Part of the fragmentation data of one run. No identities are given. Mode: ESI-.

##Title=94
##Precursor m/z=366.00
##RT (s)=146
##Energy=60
# mz|Int. (%)
77.26|41
77.28|51
77.29|42
86.40|40
93.49|44
93.50|49
93.51|43
101.49|45
105.75|39
105.76|79
113.02|51
115.42|44
115.43|47
115.44|73
115.46|50
146.09|83
146.12|45
191.11|100
193.04|49
245.09|82
307.12|74
349.17|48
$$$$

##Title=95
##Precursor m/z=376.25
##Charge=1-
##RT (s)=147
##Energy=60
# mz|Int. (%)
66.05|9
77.27|12
77.28|11
93.50|13
93.51|12
100.00|10
101.49|11
101.52|11
105.76|19
105.78|11
115.41|12
115.43|19
115.45|16
146.06|10
146.09|19
146.12|11
162.98|13
168.99|77
174.96|20
212.98|16
374.00|10
376.25|100
$$$$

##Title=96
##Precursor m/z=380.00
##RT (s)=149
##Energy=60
# mz|Int. (%)
66.05|17
77.28|16
93.48|17
93.51|16
96.88|15
100.00|13
101.51|17
105.76|22
108.03|15
115.43|21
115.45|17
146.09|22
174.96|100
190.10|23
255.11|17
277.09|36
337.12|19
373.99|16
$$$$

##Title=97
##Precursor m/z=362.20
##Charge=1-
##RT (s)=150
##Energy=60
# mz|Int. (%)
66.05|27
77.27|57
93.49|64
100.00|32
101.49|38
101.52|35
105.75|69
108.03|29
115.43|81
146.09|74
164.93|30
190.81|39
327.14|37
362.20|100
$$$$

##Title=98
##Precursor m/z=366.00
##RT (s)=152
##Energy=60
# mz|Int. (%)
66.05|27
77.26|28
77.27|29
77.28|32
93.48|34
93.49|34
93.51|30
96.96|26
100.00|28
101.49|30
105.75|50
113.02|64
115.40|37
115.42|48
115.44|39
146.05|32
146.08|46
146.10|30
191.11|100
193.04|62
307.12|53
349.17|28
$$$$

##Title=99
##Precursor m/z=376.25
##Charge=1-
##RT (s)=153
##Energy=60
# mz|Int. (%)
66.05|7
77.26|9
77.28|8
93.48|7
93.50|9
101.49|6
101.51|7
105.74|6
105.75|12
115.40|7
115.42|13
115.44|9
118.99|9
146.06|6
146.09|12
162.98|12
168.99|63
174.96|17
212.98|10
373.97|8
376.25|100
$$$$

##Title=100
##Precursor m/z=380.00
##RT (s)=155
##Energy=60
# mz|Int. (%)
66.05|17
77.26|26
93.49|28
93.50|18
97.44|17
100.00|17
101.48|19
101.51|21
105.75|35
108.03|14
115.42|38
115.44|24
146.08|36
146.10|19
174.96|100
190.79|16
373.96|17
$$$$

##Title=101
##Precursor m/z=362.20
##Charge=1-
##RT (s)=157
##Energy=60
# mz|Int. (%)
66.05|34
77.26|52
77.27|55
77.28|52
93.48|51
93.50|62
93.51|48
101.49|52
101.52|46
105.74|45
105.75|74
105.77|40
115.40|61
115.43|76
115.45|64
146.06|47
146.09|76
146.11|47
190.81|38
203.08|47
269.13|45
362.20|100
$$$$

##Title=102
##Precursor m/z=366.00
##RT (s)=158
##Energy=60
# mz|Int. (%)
66.05|24
77.27|29
77.28|32
93.50|34
93.51|30
101.50|28
101.52|28
105.75|39
105.77|26
113.02|43
115.41|30
115.43|48
115.43|28
115.45|36
146.08|47
146.11|26
190.81|26
191.11|100
193.03|39
245.09|53
307.12|46
349.17|26
$$$$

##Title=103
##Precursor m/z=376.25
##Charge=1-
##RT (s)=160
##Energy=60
# mz|Int. (%)
66.05|6
77.26|5
77.27|5
77.28|5
93.50|6
93.51|6
100.00|5
101.52|5
105.75|6
105.75|8
115.42|6
115.42|7
115.43|8
115.45|6
118.99|7
146.08|6
146.09|8
162.98|7
168.99|40
174.96|9
212.98|8
376.25|100
$$$$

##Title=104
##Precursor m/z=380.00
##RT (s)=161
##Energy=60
# mz|Int. (%)
77.26|29
77.27|41
77.28|41
93.48|37
93.49|45
93.50|33
101.48|40
101.51|31
105.74|30
105.75|61
105.77|31
115.40|40
115.42|66
115.45|43
146.05|34
146.08|63
146.11|37
174.96|100
190.80|29
269.13|29
313.12|62
373.97|32
$$$$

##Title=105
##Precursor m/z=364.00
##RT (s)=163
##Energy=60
# mz|Int. (%)
66.05|46
77.26|64
77.28|65
93.48|53
93.50|71
100.00|53
101.49|61
105.76|86
115.43|100
146.08|93
$$$$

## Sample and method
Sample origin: Homo sapiens
MS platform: Thermo Scientific LTQ Orbitrap XL
This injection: material: serum; method: S1P LC-MS/MS; clinical group: sepsis-induced indirect ARDS; factor: eARDS
Title: A targeted metabolomics approach for sepsis-induced ARDS and its subphenotypes
